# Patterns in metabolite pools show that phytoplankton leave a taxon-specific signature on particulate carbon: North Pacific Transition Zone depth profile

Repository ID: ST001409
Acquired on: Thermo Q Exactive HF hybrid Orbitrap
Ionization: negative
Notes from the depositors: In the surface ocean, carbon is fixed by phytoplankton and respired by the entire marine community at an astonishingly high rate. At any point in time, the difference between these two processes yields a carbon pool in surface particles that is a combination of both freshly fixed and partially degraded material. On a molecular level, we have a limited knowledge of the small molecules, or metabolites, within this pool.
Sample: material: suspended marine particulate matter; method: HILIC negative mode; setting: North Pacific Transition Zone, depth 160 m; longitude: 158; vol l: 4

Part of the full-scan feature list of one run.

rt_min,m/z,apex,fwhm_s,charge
1.99,93.034,3.7e5,38,-
1.99,61.998,2.1e5,13,-
1.99,160.911,1.4e5,6,-
1.99,102.055,1.3e5,32,-
1.99,117.928,1.2e5,15,-
2.02,132.056,2.8e5,3,-
2.02,91.029,2.2e5,25,-
2.02,171.066,1.9e5,27,-
2.02,242.176,1.8e5,5,-
2.02,184.007,1.2e5,5,-
2.03,207.012,3.4e5,5,-
2.03,60.974,1.5e5,13,-
2.06,112.985,2.6e5,7,-
2.06,214.081,8.4e4,6,-
2.08,158.911,1.6e5,25,-
2.09,157.086,1.4e5,5,-
2.11,171.102,2.6e5,15,-
2.11,61.010,2.0e5,13,-
2.11,117.091,1.0e5,8,-
2.12,60.979,1.6e5,12,-
2.12,249.970,1.5e5,60,-
2.12,118.903,1.4e5,6,-
2.12,117.018,1.3e5,8,-
2.12,145.051,1.3e5,5,-
2.14,205.867,2.8e5,52,-
2.14,116.906,1.7e5,7,-
2.15,227.590,1.5e5,12,-
2.15,101.023,1.2e5,18,-
2.15,143.070,9.3e4,5,-
2.15,215.074,9.1e4,9,-
2.17,61.027,3.5e5,28,-
2.17,181.087,2.8e5,8,-
2.17,199.007,2.1e5,4,-
2.17,210.060,1.4e5,5,-
2.17,88.003,1.4e5,18,-
2.17,421.170,9.8e4,5,-
2.17,104.042,9.0e4,5,-
2.19,81.045,1.5e5,32,-
2.19,79.956,1.4e5,18,-
2.20,154.087,1.6e5,17,-
2.20,107.049,1.4e5,15,-
2.22,72.992,1.5e5,12,-
2.23,149.000,2.6e5,4,-
2.23,125.060,2.0e5,15,-
2.23,183.102,1.9e5,7,-
2.23,98.024,1.7e5,51,-
2.23,149.060,7.3e4,7,-
2.25,60.957,2.8e5,7,-
2.25,214.081,1.4e5,10,-
2.25,117.928,1.1e5,5,-
2.26,92.021,3.5e5,4,-
2.26,99.044,1.8e5,12,-
2.26,227.202,1.6e5,38,-
2.28,60.974,1.7e5,16,-
2.29,131.071,3.6e5,5,-
2.29,89.023,1.7e5,17,-
2.29,61.009,1.6e5,17,-
2.31,173.118,3.5e5,5,-
2.31,135.044,3.3e5,3,-
2.31,143.071,2.8e5,4,-
2.31,157.086,2.4e5,5,-
2.31,169.087,1.9e5,6,-
2.31,151.039,1.3e5,5,-
2.31,187.061,1.0e5,4,-
2.32,139.006,2.3e5,8,-
2.32,157.050,2.0e5,8,-
2.32,96.959,1.8e5,14,-
2.32,80.011,1.6e5,10,-
2.34,101.035,2.7e5,11,-
2.34,123.055,1.9e5,17,-
2.34,61.009,1.5e5,5,-
2.35,173.045,1.5e5,26,-
2.37,137.940,1.7e5,37,-
2.37,76.990,1.5e5,29,-
2.37,226.108,9.2e4,7,-
2.37,91.039,9.1e4,8,-
2.40,302.034,8.9e4,7,-
2.41,268.072,3.1e5,29,-
2.41,209.045,2.7e5,8,-
2.41,90.970,1.6e5,6,-
2.44,135.944,4.1e5,45,-
2.44,138.019,8.2e4,10,-
2.47,132.056,2.4e5,10,-
2.47,60.979,2.4e5,29,-
2.47,61.005,2.3e5,15,-
2.47,82.029,1.8e5,14,-
2.52,91.029,3.5e5,25,-
2.52,110.035,2.0e5,14,-
2.52,148.051,1.8e5,6,-
2.52,81.045,1.7e5,18,-
2.52,95.024,1.5e5,5,-
2.52,158.008,1.3e5,10,-
2.52,210.059,1.3e5,10,-
2.52,98.966,1.1e5,8,-
2.52,114.019,1.1e5,8,-
2.55,61.027,3.5e5,28,-
2.56,227.584,2.0e5,5,-
2.56,227.202,1.2e5,10,-
2.59,60.957,2.6e5,7,-
2.61,227.587,2.1e5,7,-
2.62,170.996,3.7e5,216,-
2.64,95.979,1.5e5,46,-
2.64,226.054,1.3e5,44,-
2.64,101.023,1.2e5,31,-
2.64,143.071,9.7e4,6,-
2.65,346.872,1.4e5,22,-
2.67,171.066,1.5e5,14,-
2.67,104.042,1.2e5,9,-
2.69,338.910,1.6e5,10,-
2.70,61.998,2.1e5,10,-
2.72,124.051,1.7e5,53,-
2.72,158.008,1.2e5,12,-
2.72,91.039,1.1e5,5,-
2.73,61.009,2.0e5,20,-
2.75,560.877,2.9e5,62,-
2.75,102.055,1.2e5,17,-
2.76,82.040,3.7e5,8,-
2.76,92.025,2.5e5,4,-
2.76,227.201,2.1e5,14,-
2.76,82.029,1.9e5,6,-
2.76,110.035,1.5e5,6,-
2.78,60.974,2.1e5,24,-
2.78,213.073,1.3e5,10,-
2.78,80.916,1.3e5,11,-
2.79,216.830,9.1e4,11,-
2.81,562.874,1.1e5,8,-
2.84,130.930,1.7e5,26,-
2.85,80.011,1.2e5,5,-
2.87,117.928,1.2e5,10,-
2.88,120.056,1.7e5,14,-
2.88,346.872,1.6e5,6,-
2.88,171.066,1.2e5,12,-
2.90,60.957,2.4e5,12,-
2.91,125.035,3.2e5,23,-
2.91,60.980,3.0e5,45,-
2.91,61.004,2.2e5,18,-
2.91,227.581,2.2e5,29,-
2.91,100.960,2.2e5,26,-
2.91,89.023,1.5e5,45,-
2.91,134.035,1.3e5,11,-
2.93,61.027,3.6e5,22,-
2.93,81.045,1.3e5,9,-
2.93,107.933,8.8e4,15,-
3.00,96.959,4.4e5,13,-
3.00,249.970,1.3e5,9,-
3.00,104.042,1.2e5,15,-
3.02,158.911,1.7e5,14,-
3.03,117.018,1.0e5,8,-
3.05,125.899,2.7e5,30,-
3.05,238.128,8.9e4,9,-
3.06,160.911,1.7e5,14,-
3.06,213.073,1.2e5,10,-
3.06,79.956,1.1e5,9,-
3.06,112.985,1.1e5,9,-
3.06,110.024,1.1e5,11,-
3.08,80.916,1.3e5,11,-
3.09,61.010,2.5e5,12,-
3.09,61.998,2.2e5,11,-
3.11,60.976,1.7e5,5,-
3.14,227.202,1.3e5,4,-
3.17,132.056,3.6e5,5,-
3.17,82.029,2.2e5,7,-
3.17,123.055,1.9e5,24,-
3.17,81.045,1.4e5,9,-
3.17,72.992,1.2e5,7,-
3.17,76.969,1.2e5,47,-
3.17,127.896,8.8e4,5,-
3.19,209.045,1.8e5,29,-
3.19,102.055,1.2e5,13,-
3.20,61.027,2.5e5,11,-
3.22,88.003,1.5e5,51,-
3.22,338.910,9.4e4,7,-
3.26,348.870,1.3e5,11,-
3.28,151.039,1.0e5,5,-
3.32,96.959,1.5e5,5,-
3.32,64.000,1.3e5,5,-
3.32,196.867,1.3e5,18,-
3.32,216.831,1.1e5,6,-
3.34,426.839,3.8e5,20,-
3.34,105.935,2.9e5,15,-
3.34,249.970,1.4e5,16,-
3.35,207.865,1.0e5,15,-
3.37,79.956,1.2e5,11,-
3.38,102.055,1.2e5,15,-
3.40,212.835,2.5e5,16,-
3.40,60.974,1.7e5,13,-
3.40,91.029,1.5e5,13,-
3.40,199.170,1.3e5,7,-
3.41,428.837,3.6e5,30,-
3.41,214.833,2.6e5,11,-
3.41,346.872,1.7e5,35,-
3.44,196.910,3.1e5,11,-
3.44,88.003,1.3e5,16,-
3.44,216.830,9.6e4,5,-
3.46,127.896,1.0e5,7,-
3.46,96.976,8.2e4,4,-
3.47,100.039,1.6e5,29,-
3.47,61.011,1.4e5,12,-
3.49,61.009,2.2e5,29,-
3.49,61.004,2.1e5,31,-
